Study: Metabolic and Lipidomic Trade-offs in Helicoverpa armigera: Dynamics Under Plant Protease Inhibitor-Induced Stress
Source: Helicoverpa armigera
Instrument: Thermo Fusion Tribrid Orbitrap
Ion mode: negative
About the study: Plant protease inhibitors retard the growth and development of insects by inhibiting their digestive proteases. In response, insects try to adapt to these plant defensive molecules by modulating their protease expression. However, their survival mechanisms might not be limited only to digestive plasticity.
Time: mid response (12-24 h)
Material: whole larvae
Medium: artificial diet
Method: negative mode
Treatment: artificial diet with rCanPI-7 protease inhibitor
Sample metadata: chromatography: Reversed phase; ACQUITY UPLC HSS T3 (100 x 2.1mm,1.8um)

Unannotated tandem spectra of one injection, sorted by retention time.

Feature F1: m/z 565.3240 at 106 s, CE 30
#Product m/z	int
278.2209	999
279.2237	640
280.2258	491
277.2176	476
100.9335	281
505.3027	165
158.9752	120
485.4182	64
536.1957	63

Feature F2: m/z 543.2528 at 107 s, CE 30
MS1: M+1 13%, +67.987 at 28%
#Product m/z	int
278.2209	999
277.2176	353
152.9958	272
475.2652	98
543.2546	66
153.9991	44
280.0207	37
456.2224	32
214.0483	30
262.0097	30

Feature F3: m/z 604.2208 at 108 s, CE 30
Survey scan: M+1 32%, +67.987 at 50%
#Product m/z	int
558.2169	999
295.9853	802
152.9958	651
298.0016	369
397.1477	283
196.0382	235
604.2257	220
279.9905	160
223.9646	143
502.1884	143

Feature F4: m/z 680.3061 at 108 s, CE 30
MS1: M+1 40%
#Product m/z	int
152.9957	999
148.8350	679
433.2365	353
148.8497	301
476.2788	250
210.1355	124
579.1255	115

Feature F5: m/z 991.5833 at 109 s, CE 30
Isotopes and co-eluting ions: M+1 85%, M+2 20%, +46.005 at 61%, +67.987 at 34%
#Product m/z	int
277.2175	999
474.2626	264
235.0771	22
734.2589	21
842.2378	20
87.1207	18
334.2684	18

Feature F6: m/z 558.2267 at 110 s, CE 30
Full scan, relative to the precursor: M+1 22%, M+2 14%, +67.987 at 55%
#Product m/z	int
277.2175	999
152.9959	369
474.2631	97
277.9844	43
470.1213	38
196.0392	36
295.9944	31
77.0449	28
172.1696	27
157.8705	25

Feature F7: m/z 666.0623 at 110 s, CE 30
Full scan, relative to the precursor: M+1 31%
#Product m/z	int
666.0604	999
230.8780	24
470.2815	21
220.0813	19

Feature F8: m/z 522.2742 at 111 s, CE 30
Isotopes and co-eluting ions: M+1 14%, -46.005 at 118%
#Product m/z	int
152.9958	999
155.0001	293
435.2421	249
153.9992	226
434.2394	59
78.9589	49
171.0065	44
433.2364	25
173.0103	16
172.0100	13

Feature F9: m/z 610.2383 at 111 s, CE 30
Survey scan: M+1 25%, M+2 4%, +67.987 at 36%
#Product m/z	int
277.2175	999
542.2508	473
474.2629	464
152.9958	307
455.2180	91
280.0202	86
262.0099	59
196.0379	42
221.2385	22
266.8799	22

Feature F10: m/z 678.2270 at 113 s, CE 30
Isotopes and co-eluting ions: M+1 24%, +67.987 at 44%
#Product m/z	int
277.2175	999
542.2509	903
474.2632	767
152.9956	202
196.0379	130
610.2389	105
262.0092	78
112.9853	76
455.2212	75
487.5536	64

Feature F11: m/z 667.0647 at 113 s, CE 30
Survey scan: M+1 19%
#Product m/z	int
667.0627	999
407.2286	23
399.1028	22
391.3918	21
311.1694	21
551.8778	21
508.5211	20
638.0401	19
265.1821	18
407.1956	18

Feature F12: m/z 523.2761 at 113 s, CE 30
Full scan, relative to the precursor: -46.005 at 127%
#Product m/z	int
152.9959	999
154.9999	728
148.8314	285
153.9991	238
436.2455	237
148.8417	176
148.8513	140
78.9588	127
148.8114	117
156.0032	113

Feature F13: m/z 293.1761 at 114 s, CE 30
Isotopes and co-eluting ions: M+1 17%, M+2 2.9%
#Product m/z	int
221.1549	999
293.1796	911
236.1056	659
96.9601	462
220.1472	394
192.1158	40
266.9493	18
113.0972	17
157.0816	15
94.9324	13

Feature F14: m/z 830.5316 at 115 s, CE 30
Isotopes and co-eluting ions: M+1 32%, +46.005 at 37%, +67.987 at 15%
#Product m/z	int
277.2175	999
474.2630	326
222.8336	56
206.9069	55
196.0380	55
542.2512	53
672.0162	53
77.9404	50
522.6588	49
160.9201	48

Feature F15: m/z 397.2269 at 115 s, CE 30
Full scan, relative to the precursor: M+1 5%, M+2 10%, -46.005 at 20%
#Product m/z	int
397.2270	999
96.9596	57
234.7665	42
224.1664	41
165.0693	41
208.1986	39
104.1045	36

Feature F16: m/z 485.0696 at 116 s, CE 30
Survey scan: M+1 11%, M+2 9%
#Product m/z	int
248.9885	999
307.0108	933
367.0283	762
230.9782	595
387.0351	591
289.0001	580
327.0171	470
240.9994	450
309.0065	448
259.0089	256

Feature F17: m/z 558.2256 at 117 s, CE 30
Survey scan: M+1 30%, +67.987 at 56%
#Product m/z	int
277.2174	999
152.9960	402
474.2623	93
558.2237	73
309.1318	69
261.9495	62
277.9861	60
295.9940	58
370.2321	54
289.0898	52

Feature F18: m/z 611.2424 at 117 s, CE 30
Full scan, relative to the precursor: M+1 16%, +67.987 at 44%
#Product m/z	int
278.2210	999
543.2551	597
475.2642	551
152.9956	450
277.2176	445
474.2646	130
315.2546	124
85.9656	123
549.0745	116
262.0098	104

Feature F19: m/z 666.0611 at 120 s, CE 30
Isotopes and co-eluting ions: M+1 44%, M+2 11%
#Product m/z	int
666.0605	999
620.0674	15
636.0592	10
171.8443	8
201.1176	7
405.1593	7
242.0956	7
258.7399	7
269.0276	7

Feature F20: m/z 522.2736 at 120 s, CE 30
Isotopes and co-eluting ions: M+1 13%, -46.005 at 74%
#Product m/z	int
152.9958	999
435.2419	312
154.9999	304
153.9991	231
78.9588	94
434.2414	67
171.0064	58
433.2386	33
173.0115	21
172.0098	21

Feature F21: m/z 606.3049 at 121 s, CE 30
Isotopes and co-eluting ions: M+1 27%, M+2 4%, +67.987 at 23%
#Product m/z	int
112.9855	999
152.9958	981
279.2334	951
148.8293	316
148.8395	251
148.8486	235
308.0547	224
606.3041	185
148.8203	171
148.8566	129

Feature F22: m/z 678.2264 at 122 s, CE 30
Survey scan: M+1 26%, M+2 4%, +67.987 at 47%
#Product m/z	int
542.2502	999
277.2174	760
474.2627	426
152.9956	270
455.2194	143
610.2391	123
602.7021	83
572.9175	77
632.3260	72
239.9052	71

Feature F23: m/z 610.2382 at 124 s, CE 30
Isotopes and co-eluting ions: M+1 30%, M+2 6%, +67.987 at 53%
#Product m/z	int
277.2177	999
542.2510	618
152.9959	413
474.2639	384
455.2184	183
262.0096	157
280.0201	99
86.0493	50
203.2393	43
427.7223	42

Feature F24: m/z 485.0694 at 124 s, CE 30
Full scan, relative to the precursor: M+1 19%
#Product m/z	int
367.0281	999
248.9894	922
112.9855	726
307.0120	589
421.5049	527
266.7583	519
288.9998	519
367.3674	506
421.2047	501
178.9205	500

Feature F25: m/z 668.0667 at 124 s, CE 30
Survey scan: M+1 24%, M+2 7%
#Product m/z	int
668.0634	999
456.0883	76
193.8527	70
419.9994	68
515.9069	62
85.8878	61
103.1116	59
77.9158	58

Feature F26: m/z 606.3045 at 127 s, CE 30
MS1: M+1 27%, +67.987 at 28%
#Product m/z	int
152.9957	999
112.9855	990
279.2332	974
308.0542	255
606.3038	167
464.4230	140
407.1516	134
374.3378	128
344.0743	121
187.0620	121

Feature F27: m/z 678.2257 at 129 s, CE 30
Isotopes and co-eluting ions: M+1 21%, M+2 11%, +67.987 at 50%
#Product m/z	int
542.2504	999
277.2178	537
148.8354	476
148.8409	259
148.8282	247
474.2621	230
148.8227	226
148.8466	205
148.8169	203
152.9957	173

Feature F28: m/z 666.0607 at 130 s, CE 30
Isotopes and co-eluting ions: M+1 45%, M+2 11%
#Product m/z	int
666.0602	999
598.3176	24
511.2168	22
160.0256	22
583.0450	22
158.1932	21
170.9724	21
110.9043	19

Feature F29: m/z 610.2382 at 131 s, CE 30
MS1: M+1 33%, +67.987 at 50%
#Product m/z	int
277.2178	999
542.2500	713
279.2342	539
152.9956	514
474.2632	339
455.2183	238
565.8550	127
102.9617	126
169.8295	107

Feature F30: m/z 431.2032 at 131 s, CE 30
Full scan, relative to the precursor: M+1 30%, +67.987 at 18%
#Product m/z	int
295.2285	999
112.9855	593
364.1200	393
317.2100	372
364.1457	333
370.9328	331
152.9959	312
78.9589	298
157.9113	293
288.8868	283

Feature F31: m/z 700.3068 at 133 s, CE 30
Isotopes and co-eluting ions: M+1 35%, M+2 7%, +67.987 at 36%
#Product m/z	int
112.9855	999
148.8305	89
279.2329	78
148.8397	57
148.8475	50
148.8224	47
148.8142	42
148.8556	35
148.8065	25
148.8711	21

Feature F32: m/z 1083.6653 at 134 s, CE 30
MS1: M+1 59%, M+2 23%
#Product m/z	int
279.2331	999
504.3100	434
242.0798	27

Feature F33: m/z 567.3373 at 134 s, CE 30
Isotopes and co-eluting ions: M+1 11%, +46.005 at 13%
#Product m/z	int
280.2366	999
281.2395	624
282.2423	493
279.2332	448
507.3191	156
506.3162	34
244.0851	21
242.0801	17
505.3147	16
243.0834	16

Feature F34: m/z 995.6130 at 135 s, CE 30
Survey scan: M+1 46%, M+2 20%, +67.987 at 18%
#Product m/z	int
279.2332	999
476.2787	153
214.0487	28

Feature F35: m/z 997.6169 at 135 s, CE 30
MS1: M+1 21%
#Product m/z	int
279.2332	999
280.2366	892
281.2395	262
477.2824	125
476.2781	95
478.2860	93
152.9959	53
433.2361	35
214.0485	31
140.0115	12

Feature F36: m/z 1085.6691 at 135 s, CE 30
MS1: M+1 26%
#Product m/z	int
279.2332	999
280.2366	741
505.3133	352
504.3100	280
506.3159	214
281.2395	195
242.0800	39
505.5635	11
1044.0891	11
446.9530	10

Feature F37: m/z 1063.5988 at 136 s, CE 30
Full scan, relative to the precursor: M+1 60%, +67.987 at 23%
#Product m/z	int
279.2332	999
476.2788	452
214.0494	19
138.8611	16
421.0639	16
406.0198	15
605.4730	15
174.2231	15
380.2746	15
344.9055	14

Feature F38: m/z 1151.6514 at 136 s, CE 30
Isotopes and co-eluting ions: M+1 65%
#Product m/z	int
112.9856	999
279.2331	267
504.3113	188
514.0246	56
117.0229	50
534.2042	47
895.8488	44
76.0051	44
589.2524	44
178.9992	43

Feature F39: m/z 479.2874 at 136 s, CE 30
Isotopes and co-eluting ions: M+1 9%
#Product m/z	int
280.2366	999
282.2422	769
281.2396	616
279.2332	298
152.9958	77
171.0065	52
78.9587	35
148.8361	31
148.8257	27
405.2612	26

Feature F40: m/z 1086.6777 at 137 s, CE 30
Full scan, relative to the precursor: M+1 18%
#Product m/z	int
279.2331	999
280.2365	891
505.3137	345
281.2401	315
506.3158	295
504.3101	257
507.3219	115
282.2423	73
637.6652	48
1075.3813	48

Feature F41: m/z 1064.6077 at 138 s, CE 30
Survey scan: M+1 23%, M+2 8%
#Product m/z	int
279.2330	999
280.2363	547
477.2816	328
476.2798	321
214.0480	42
384.3124	41
157.9892	40
248.7970	40
236.1595	40
109.0779	39

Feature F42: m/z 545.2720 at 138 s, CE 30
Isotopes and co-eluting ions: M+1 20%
#Product m/z	int
280.2365	999
279.2331	349
477.2815	95
163.0763	24
409.7097	16
214.0485	13
113.8567	11
263.7104	11
273.8531	11

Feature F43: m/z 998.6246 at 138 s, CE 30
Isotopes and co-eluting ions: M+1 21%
#Product m/z	int
280.2365	999
279.2331	987
281.2397	462
478.2885	180
152.9955	120
282.2428	117
477.2821	97
479.2938	89
476.2787	58
142.9164	37

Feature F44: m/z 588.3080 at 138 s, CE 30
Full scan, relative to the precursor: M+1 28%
#Product m/z	int
279.2330	999
476.2788	90
303.2330	31
214.0485	23

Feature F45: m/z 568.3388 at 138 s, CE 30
#Product m/z	int
281.2395	999
280.2367	750
279.2332	423
282.2419	397
283.2451	332
508.3196	181
148.8348	136
148.8239	87
148.8448	80
148.8560	72

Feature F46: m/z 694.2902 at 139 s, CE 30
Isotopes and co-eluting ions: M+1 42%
#Product m/z	int
174.9560	999
146.9610	312
507.9577	34
266.2640	29
90.8727	28

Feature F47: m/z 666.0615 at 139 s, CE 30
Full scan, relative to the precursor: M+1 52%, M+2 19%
#Product m/z	int
666.0599	999
173.4890	484
127.1705	104
200.5607	81
128.6667	76
90.5778	73
184.3271	71
84.1520	71
86.6343	71
84.5441	69

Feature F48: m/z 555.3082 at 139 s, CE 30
#Product m/z	int
280.2366	999
279.2332	473
505.3131	103
242.0800	23
323.9855	22
407.2987	22
296.3578	21
368.2746	21
131.9329	20
173.9851	20

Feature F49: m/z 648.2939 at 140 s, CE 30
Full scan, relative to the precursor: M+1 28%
#Product m/z	int
279.2330	999
128.9596	417
129.0559	162
504.3089	120
314.8846	67
217.7884	67
283.7330	63
282.0095	62
177.0062	60

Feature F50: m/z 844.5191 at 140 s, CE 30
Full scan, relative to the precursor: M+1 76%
#Product m/z	int
325.1844	999
279.2337	53
407.9684	49
482.5662	42
367.2457	41
564.8643	41
176.8358	39
135.9938	38
233.1762	37
181.9280	36

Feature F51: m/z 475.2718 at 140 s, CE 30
#Product m/z	int
278.2209	999
277.2173	337
279.2332	195
407.2911	143
148.8329	121
148.8228	97
148.8443	91
196.0379	78
127.0510	56
148.8540	52

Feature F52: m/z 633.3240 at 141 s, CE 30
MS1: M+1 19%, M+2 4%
#Product m/z	int
112.9856	999
279.2334	72
280.2362	70
113.9886	65
505.3156	23
281.2383	18
176.0019	17
282.0010	17
391.9579	17
136.9873	17

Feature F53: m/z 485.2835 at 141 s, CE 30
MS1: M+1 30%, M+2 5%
#Product m/z	int
485.2830	999
173.4872	13

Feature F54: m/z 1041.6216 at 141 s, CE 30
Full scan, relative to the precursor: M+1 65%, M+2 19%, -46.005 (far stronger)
#Product m/z	int
152.9958	999
435.2520	642
522.2845	211
171.0065	65
638.0630	34
635.0287	32
644.3783	31
158.0903	30
215.2131	29
218.8059	28

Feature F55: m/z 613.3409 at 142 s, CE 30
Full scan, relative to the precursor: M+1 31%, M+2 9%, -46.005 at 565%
#Product m/z	int
613.3386	999
279.2331	422
280.2365	177
257.1546	139
355.1760	133
277.1813	92
217.0867	73
477.2832	62
476.2792	42
85.0273	27

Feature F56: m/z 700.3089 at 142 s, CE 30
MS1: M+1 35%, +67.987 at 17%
#Product m/z	int
112.9856	999
148.8334	190
148.8451	140
148.8240	101
148.8137	92
279.2330	83
148.8542	80
677.4056	56
576.2073	54
596.2584	52

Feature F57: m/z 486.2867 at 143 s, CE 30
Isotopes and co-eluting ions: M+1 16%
#Product m/z	int
486.2864	999
486.3683	6

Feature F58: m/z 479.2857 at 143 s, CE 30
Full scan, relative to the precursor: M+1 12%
#Product m/z	int
280.2366	999
282.2423	797
281.2395	555
279.2332	279
152.9959	144
171.0064	121
405.2613	67
78.9589	61
153.9991	23
216.0532	20

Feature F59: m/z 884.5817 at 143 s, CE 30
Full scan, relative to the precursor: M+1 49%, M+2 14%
#Product m/z	int
279.2331	999
476.2785	117
214.0486	27
407.2921	25

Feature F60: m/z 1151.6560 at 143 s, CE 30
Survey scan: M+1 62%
#Product m/z	int
112.9855	999
279.2331	347
504.3099	241
925.3943	95
1098.8900	94
188.0199	91
1043.6696	89
822.1120	87
959.5847	86
165.0021	83

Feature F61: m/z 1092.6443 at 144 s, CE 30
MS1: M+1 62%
#Product m/z	int
279.2331	999
476.2790	236
148.8369	72
148.8259	66
148.8470	41
148.8061	33
214.0490	30
148.8154	30
148.8577	29
480.9454	20

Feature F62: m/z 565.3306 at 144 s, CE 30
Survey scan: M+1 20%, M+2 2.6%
#Product m/z	int
280.2365	999
279.2340	539
505.3139	124
242.0803	29
224.0697	12
243.0837	10

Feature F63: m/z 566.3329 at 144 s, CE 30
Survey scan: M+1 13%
#Product m/z	int
281.2394	999
280.2366	938
279.2333	889
506.3159	193
242.0802	32
505.3136	26
243.0836	23
244.0846	17
224.0693	14
504.3105	13

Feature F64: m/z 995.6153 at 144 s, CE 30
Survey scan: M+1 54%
#Product m/z	int
279.2331	999
476.2785	156
214.0486	23
196.0381	11

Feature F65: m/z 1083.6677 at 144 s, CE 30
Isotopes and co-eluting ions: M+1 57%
#Product m/z	int
279.2331	999
504.3100	472
242.0799	31
224.0692	11

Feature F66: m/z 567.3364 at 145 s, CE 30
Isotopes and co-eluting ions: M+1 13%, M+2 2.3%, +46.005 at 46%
#Product m/z	int
280.2365	999
281.2395	657
282.2422	503
279.2332	425
507.3192	165
100.9336	155
158.9755	92
506.3167	27
244.0844	22
243.0837	18

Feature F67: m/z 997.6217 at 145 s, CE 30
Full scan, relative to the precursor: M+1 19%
#Product m/z	int
279.2332	999
280.2366	832
281.2396	260
477.2825	151
478.2898	140
476.2784	112
214.0484	48
152.9955	48
433.2354	30
196.0381	26

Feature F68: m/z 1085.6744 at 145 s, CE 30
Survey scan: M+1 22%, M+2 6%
#Product m/z	int
279.2331	999
280.2364	722
505.3137	302
504.3100	300
506.3152	201
281.2394	170
485.2825	102
1017.2304	38
406.1896	34
117.0405	31

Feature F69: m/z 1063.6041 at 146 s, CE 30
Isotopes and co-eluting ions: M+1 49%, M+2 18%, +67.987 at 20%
#Product m/z	int
279.2332	999
476.2787	515
544.2667	62
407.2920	40
214.0487	27
407.7209	24
152.9953	21
644.6554	19
324.2494	19
465.0283	19

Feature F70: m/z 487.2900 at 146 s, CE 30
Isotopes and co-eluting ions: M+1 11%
#Product m/z	int
487.2894	999
279.2333	18
235.0005	5
151.9208	5
97.8804	5

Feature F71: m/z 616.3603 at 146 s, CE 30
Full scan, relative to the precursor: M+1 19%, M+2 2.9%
#Product m/z	int
616.3574	999
355.1763	307
356.1796	296
96.9695	163
96.9601	130
308.1581	121
398.1902	108
307.1553	101
397.1871	77
237.1133	66

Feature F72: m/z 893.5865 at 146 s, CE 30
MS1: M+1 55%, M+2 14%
#Product m/z	int
485.2830	999

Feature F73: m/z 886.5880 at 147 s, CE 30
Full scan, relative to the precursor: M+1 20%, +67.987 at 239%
#Product m/z	int
279.2332	999
280.2365	985
281.2395	303
478.2908	210
477.2819	132
476.2798	109
214.0488	51
196.0378	37
408.2941	36
273.8657	26

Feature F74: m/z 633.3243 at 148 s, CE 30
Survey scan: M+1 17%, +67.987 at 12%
#Product m/z	int
112.9855	999
113.9887	74
280.2372	58
505.3172	44
392.8841	28
279.2330	26
297.7533	26
532.4222	25
253.8433	24
446.9119	23

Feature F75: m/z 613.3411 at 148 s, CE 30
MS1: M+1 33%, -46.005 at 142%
#Product m/z	int
613.3386	999
279.2328	110
280.2367	82
277.1819	76
217.0866	60
477.2818	56
355.1755	50
257.1542	47
487.2925	14
277.1971	14

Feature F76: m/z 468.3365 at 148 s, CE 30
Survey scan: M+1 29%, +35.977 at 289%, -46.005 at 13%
#Product m/z	int
279.2331	999
226.8255	21
464.8570	21
299.0683	21
400.3587	20
230.1632	20
133.0901	19
200.0884	16

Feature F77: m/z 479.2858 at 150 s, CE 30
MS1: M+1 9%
#Product m/z	int
280.2366	999
282.2422	713
281.2395	569
279.2331	299
152.9960	131
171.0065	115
405.2611	67
78.9589	58
198.0424	45
196.0380	35

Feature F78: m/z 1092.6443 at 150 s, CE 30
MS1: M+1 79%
#Product m/z	int
279.2332	999
476.2782	404
982.9472	36
473.2786	34
317.7474	34
644.1198	34
980.2922	34
133.1573	33
314.7371	32
101.0277	31

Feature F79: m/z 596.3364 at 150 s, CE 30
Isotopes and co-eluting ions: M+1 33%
#Product m/z	int
596.3373	999
375.1808	491
152.9959	325
279.2336	277
280.2368	203
155.0337	180
221.1553	142
362.1736	121
241.0130	104
315.0506	80

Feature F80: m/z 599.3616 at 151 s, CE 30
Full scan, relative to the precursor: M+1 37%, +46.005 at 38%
#Product m/z	int
152.9957	999
221.1185	994
599.3594	812
277.1814	760
279.2333	680
381.1916	584
291.1606	465
283.2550	416
347.2229	387
281.2487	347

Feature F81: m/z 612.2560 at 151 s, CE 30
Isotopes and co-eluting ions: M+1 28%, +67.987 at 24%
#Product m/z	int
279.2332	999
476.2787	503
486.2862	88
148.8362	86
148.8256	77
196.0378	60
148.8456	49
148.8155	39
544.2681	34
148.8561	28

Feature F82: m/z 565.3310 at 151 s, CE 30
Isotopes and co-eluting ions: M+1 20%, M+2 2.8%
#Product m/z	int
280.2366	999
279.2338	527
505.3138	263
224.0696	58
242.0803	26
504.3106	21
225.0731	20

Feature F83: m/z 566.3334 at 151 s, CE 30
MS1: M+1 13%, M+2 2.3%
#Product m/z	int
281.2394	999
280.2366	937
279.2332	902
506.3159	458
224.0695	84
505.3141	49
225.0731	43
504.3097	35
242.0801	34
226.0738	28

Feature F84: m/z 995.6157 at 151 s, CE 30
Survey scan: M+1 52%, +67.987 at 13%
#Product m/z	int
279.2331	999
476.2786	308
196.0381	47
214.0486	21

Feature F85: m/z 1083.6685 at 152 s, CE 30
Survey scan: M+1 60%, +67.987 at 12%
#Product m/z	int
279.2332	999
504.3100	778
224.0697	39
242.0802	25

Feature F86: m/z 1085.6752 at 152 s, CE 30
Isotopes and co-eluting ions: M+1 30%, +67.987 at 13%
#Product m/z	int
279.2331	999
505.3132	601
280.2367	567
504.3095	540
506.3161	363
485.2834	286
281.2392	176
1061.8239	54
895.2593	51
149.0266	51

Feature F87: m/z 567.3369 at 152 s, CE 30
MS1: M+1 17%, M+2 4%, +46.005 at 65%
#Product m/z	int
280.2366	999
281.2394	564
279.2331	482
282.2422	466
507.3188	379
100.9335	203
158.9755	106
505.3139	57
506.3161	48
224.0693	46

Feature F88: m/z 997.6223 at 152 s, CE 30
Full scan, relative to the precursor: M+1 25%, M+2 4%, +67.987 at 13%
#Product m/z	int
279.2331	999
280.2365	868
477.2821	326
476.2789	242
478.2870	231
281.2398	229
196.0381	81
152.9958	72
433.2371	51
214.0490	47

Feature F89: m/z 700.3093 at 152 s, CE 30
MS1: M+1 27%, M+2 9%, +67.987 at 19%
#Product m/z	int
112.9855	999
279.2323	62
615.3527	56
551.9657	39
353.0696	36
355.1745	35
683.6447	34
538.5423	32
242.7548	30
405.7450	30

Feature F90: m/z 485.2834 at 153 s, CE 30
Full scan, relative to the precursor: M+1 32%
#Product m/z	int
485.2832	999
485.2005	7
485.3659	7
485.2173	6

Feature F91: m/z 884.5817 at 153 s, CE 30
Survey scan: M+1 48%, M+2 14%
#Product m/z	int
279.2332	999
476.2787	280
196.0381	52
407.2914	25
214.0488	20
140.0116	10

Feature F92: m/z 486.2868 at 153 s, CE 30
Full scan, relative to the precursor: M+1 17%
#Product m/z	int
486.2864	999
173.4862	12

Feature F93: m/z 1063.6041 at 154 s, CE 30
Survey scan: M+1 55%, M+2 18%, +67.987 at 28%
#Product m/z	int
279.2331	999
476.2786	860
544.2658	71
407.2924	64
196.0380	50
390.1482	27
406.1990	26
142.9131	25
261.2975	25
829.5968	23

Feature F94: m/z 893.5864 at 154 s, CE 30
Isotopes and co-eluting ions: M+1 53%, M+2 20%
#Product m/z	int
485.2830	999
456.0479	13
162.8203	13
533.9550	12
165.1910	12
628.2714	12
594.1327	12
115.9750	12
309.8904	11
81.0702	10

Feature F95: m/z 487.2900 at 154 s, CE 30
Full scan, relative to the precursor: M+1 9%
#Product m/z	int
487.2893	999
279.2330	13
143.0842	8
228.9440	6
90.9698	6
413.4296	6
254.0663	6
168.0028	6

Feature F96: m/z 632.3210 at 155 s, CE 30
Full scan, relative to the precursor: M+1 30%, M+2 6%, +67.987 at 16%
#Product m/z	int
112.9855	999
279.2333	58
280.2369	20
504.3093	19

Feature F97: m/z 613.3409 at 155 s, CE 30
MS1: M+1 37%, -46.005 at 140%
#Product m/z	int
613.3385	999
280.2367	176
279.2331	168
477.2827	101
277.1809	78
217.0871	56
355.1765	29
476.2774	20
313.2228	17
346.0479	16

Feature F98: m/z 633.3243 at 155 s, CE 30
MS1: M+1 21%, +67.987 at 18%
#Product m/z	int
112.9856	999
280.2362	68
113.9886	67
279.2326	58
505.3130	37
110.0070	25
162.9777	24
410.6503	23
406.8793	23
321.8945	23

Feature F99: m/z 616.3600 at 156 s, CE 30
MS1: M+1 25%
#Product m/z	int
616.3574	999
96.9695	341
356.1805	286
96.9601	254
355.1772	239
397.1870	116
308.1588	93
78.9587	91
307.1557	87
398.1910	78

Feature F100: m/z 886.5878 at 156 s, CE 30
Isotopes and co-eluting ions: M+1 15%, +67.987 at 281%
#Product m/z	int
279.2330	999
280.2368	945
281.2392	255
477.2830	240
478.2887	211
476.2791	187
196.0382	135
698.5422	85
358.9498	76
527.6092	75

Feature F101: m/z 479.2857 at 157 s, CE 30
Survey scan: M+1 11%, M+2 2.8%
#Product m/z	int
280.2366	999
282.2421	775
281.2395	558
279.2330	281
152.9959	113
171.0063	77
78.9587	68
198.0420	54
197.0414	37
153.9992	34

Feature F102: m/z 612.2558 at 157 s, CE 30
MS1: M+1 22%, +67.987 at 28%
#Product m/z	int
279.2331	999
476.2784	603
196.0381	61
544.2662	55
486.2870	51
152.9958	40
408.2941	38
407.3643	23
112.9855	22
464.9780	21

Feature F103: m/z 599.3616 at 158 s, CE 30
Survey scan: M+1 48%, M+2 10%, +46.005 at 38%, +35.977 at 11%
#Product m/z	int
221.1183	999
279.2334	798
291.1610	668
152.9960	644
277.1811	638
148.8361	596
148.8259	493
347.2234	481
485.2833	400
381.1929	384

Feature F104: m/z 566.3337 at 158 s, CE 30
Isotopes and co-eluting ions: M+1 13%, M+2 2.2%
#Product m/z	int
281.2394	999
280.2365	956
279.2332	897
506.3159	443
224.0696	79
505.3138	47
225.0729	45
226.0737	37
504.3088	37
242.0799	30

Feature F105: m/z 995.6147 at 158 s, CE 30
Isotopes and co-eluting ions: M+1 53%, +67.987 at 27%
#Product m/z	int
279.2331	999
476.2787	310
196.0382	53
214.0485	23
407.2923	19
408.2954	18

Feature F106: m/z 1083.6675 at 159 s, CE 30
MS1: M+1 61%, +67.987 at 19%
#Product m/z	int
279.2332	999
504.3100	787
224.0695	43
242.0802	28
256.0985	20
293.0898	20
657.0461	19
142.9536	18
419.2473	18
89.9079	17

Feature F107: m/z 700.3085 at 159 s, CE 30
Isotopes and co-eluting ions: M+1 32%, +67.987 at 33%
#Product m/z	int
112.9855	999
279.2343	33
504.3100	30
519.9998	24
146.8561	22
333.1659	21
250.0721	20
284.0693	20
391.2633	19
407.3466	19

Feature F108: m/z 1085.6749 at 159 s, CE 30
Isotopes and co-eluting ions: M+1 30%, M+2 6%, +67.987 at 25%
#Product m/z	int
279.2339	999
280.2372	647
505.3154	547
504.3113	416
485.2838	289
506.3185	286
281.2408	232
409.1393	216
687.7658	212
341.8569	194

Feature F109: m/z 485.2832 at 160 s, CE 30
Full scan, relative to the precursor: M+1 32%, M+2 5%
#Product m/z	int
485.2831	999
485.3665	7
485.2008	6
485.2174	6

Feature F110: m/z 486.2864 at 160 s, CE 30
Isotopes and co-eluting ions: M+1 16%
#Product m/z	int
486.2864	999
486.3690	7

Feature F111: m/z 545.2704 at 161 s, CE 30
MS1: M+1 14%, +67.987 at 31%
#Product m/z	int
280.2366	999
279.2332	331
477.2829	201
163.0765	171
196.0379	65
152.9955	23
409.2998	20
215.0517	18
545.2706	17
385.8055	16

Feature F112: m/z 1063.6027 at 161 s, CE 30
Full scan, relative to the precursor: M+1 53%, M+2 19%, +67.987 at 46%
#Product m/z	int
279.2332	999
476.2784	706
544.2659	52
407.2906	50
831.4384	45
152.9962	41
530.1843	40
408.2957	40
211.7764	38
543.5131	37

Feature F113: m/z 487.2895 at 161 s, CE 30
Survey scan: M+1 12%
#Product m/z	int
487.2894	999
279.2328	16
369.9791	10
83.8674	9
321.2226	8

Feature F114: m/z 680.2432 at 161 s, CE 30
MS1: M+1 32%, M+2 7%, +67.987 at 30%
#Product m/z	int
279.2332	999
476.2787	691
544.2668	123
112.9854	98
196.0377	97
503.3214	47
376.2917	45
97.1231	41
179.8918	39
89.9175	34

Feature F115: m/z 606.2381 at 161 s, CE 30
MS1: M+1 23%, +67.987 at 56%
#Product m/z	int
560.2312	999
298.0015	405
196.0379	263
399.1624	254
164.9271	127
443.1515	126
514.2252	119
279.9908	117
223.9650	116
152.9956	114

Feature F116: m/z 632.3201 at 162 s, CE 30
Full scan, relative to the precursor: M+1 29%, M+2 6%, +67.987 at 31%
#Product m/z	int
112.9855	999
279.2335	62
504.3098	26
486.2873	13
133.0140	12
485.2806	10

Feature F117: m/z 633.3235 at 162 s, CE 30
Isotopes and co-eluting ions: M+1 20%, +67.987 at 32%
#Product m/z	int
112.9856	999
113.9886	52
280.2365	43
201.1161	34
285.7112	30
556.9503	30
485.2801	30

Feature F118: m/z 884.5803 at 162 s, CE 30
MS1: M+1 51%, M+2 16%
#Product m/z	int
279.2331	999
476.2783	333
196.0384	48
297.2440	46
365.2312	35
409.3568	31
121.0475	30
167.8947	25
412.1766	25
173.0695	25
